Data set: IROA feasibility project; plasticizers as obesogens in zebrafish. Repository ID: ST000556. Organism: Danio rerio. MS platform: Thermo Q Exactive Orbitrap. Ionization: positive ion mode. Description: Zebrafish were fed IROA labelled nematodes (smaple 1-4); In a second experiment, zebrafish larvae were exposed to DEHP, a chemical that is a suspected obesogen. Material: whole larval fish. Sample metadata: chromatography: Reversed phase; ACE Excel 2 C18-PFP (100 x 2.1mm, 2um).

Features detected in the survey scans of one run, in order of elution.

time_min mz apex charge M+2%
1.96 138.043 8.7e4 - -
1.96 183.051 5.7e4 - -
1.96 126.524 4.2e4 - -
1.98 175.002 2.3e5 - -
2.02 116.053 3.0e5 - -
2.02 202.629 5.3e4 - -
2.06 117.055 7.9e4 - -
2.06 102.535 3.7e4 - -
2.12 88.076 1.0e5 - -
2.13 187.107 5.0e4 - -
2.15 205.118 4.9e4 - -
2.16 244.129 4.1e4 - -
2.17 250.080 1.2e5 - -
2.17 228.097 9.5e4 1 -
2.18 266.053 6.4e4 - -
2.19 126.027 4.6e4 - -
2.20 102.535 4.7e4 - -
2.20 104.523 3.8e4 - -
2.20 93.015 3.6e4 - -
2.20 154.083 4.8e4 - -
2.21 219.133 4.9e4 - -
2.22 122.027 1.5e5 - -
2.22 232.128 1.3e5 - -
2.22 224.110 6.6e4 - -
2.22 117.518 5.6e4 - -
2.22 119.524 2.9e5 - -
2.22 145.029 1.4e5 - -
2.22 131.033 1.3e5 - -
2.22 101.023 1.3e5 - -
2.22 123.047 6.2e4 - -
2.22 179.004 5.6e4 - -
2.22 299.119 4.4e4 - -
2.23 110.519 1.4e5 - -
2.28 198.076 3.9e4 - -
2.30 88.076 1.0e5 - -
2.30 108.536 3.9e4 - -
2.31 190.002 4.1e4 - -
2.42 79.520 1.0e5 - -
2.42 104.523 5.7e4 - -
2.42 93.016 4.4e4 - -
2.48 90.504 3.8e4 - -
2.48 164.147 8.3e4 - -
2.49 76.040 4.5e4 - -
2.49 140.152 1.4e5 - -
2.49 95.153 1.0e5 - -
2.49 169.976 6.7e4 - -
2.50 144.168 9.4e4 - -
2.50 88.076 1.1e5 - -
2.51 145.954 4.7e4 - -
2.51 110.009 1.8e5 - -
2.51 154.083 9.0e4 - -
2.51 119.045 4.6e4 - -
2.51 125.071 3.7e4 - -
2.51 139.128 1.5e5 - -
2.51 143.958 1.0e5 - -
2.52 79.520 1.1e5 - -
2.53 160.104 2.2e5 - -
2.53 139.119 1.2e5 - -
2.53 133.099 6.9e4 - -
2.53 79.021 5.6e4 - -
2.53 222.074 4.7e4 - -
2.53 101.034 3.7e4 - -
2.53 140.126 1.5e5 - -
2.53 90.110 6.0e4 - -
2.53 140.961 5.0e4 - -
2.53 136.115 4.4e4 - -
2.53 84.081 5.3e4 - -
2.54 79.520 9.8e4 - -
2.56 90.504 3.6e4 - -
2.66 203.008 1.2e5 1 -
2.66 181.026 6.0e4 - -
2.67 198.053 3.7e4 - -
2.67 226.083 9.4e4 1 -
2.71 142.123 1.1e5 1 -
2.72 175.107 5.4e4 - -
2.73 88.076 1.0e5 - -
2.73 267.058 6.3e4 1 -
2.74 245.076 1.1e5 1 -
2.74 171.534 9.2e4 2 -
2.75 233.149 3.6e4 - -
2.85 97.534 3.9e4 - -
2.87 121.040 1.6e5 1 -
2.88 102.535 3.6e4 - -
2.90 127.072 3.9e4 - -
2.91 88.076 9.7e4 - -
2.92 114.971 4.8e4 - -
2.93 90.976 1.1e5 - -
3.07 182.067 1.3e5 1 -
3.08 126.027 4.6e4 - -
3.13 153.052 8.0e4 - -
3.13 113.060 6.9e4 - -
3.15 239.101 1.3e5 - -
3.15 238.092 1.2e5 - -
3.15 240.109 7.6e4 - -
3.15 165.064 3.9e4 - -
3.19 201.028 7.9e4 2 -
3.19 344.057 5.2e4 1 -
3.19 322.077 2.7e5 1 3
3.19 189.521 1.1e5 - -
3.37 146.165 5.2e4 - -
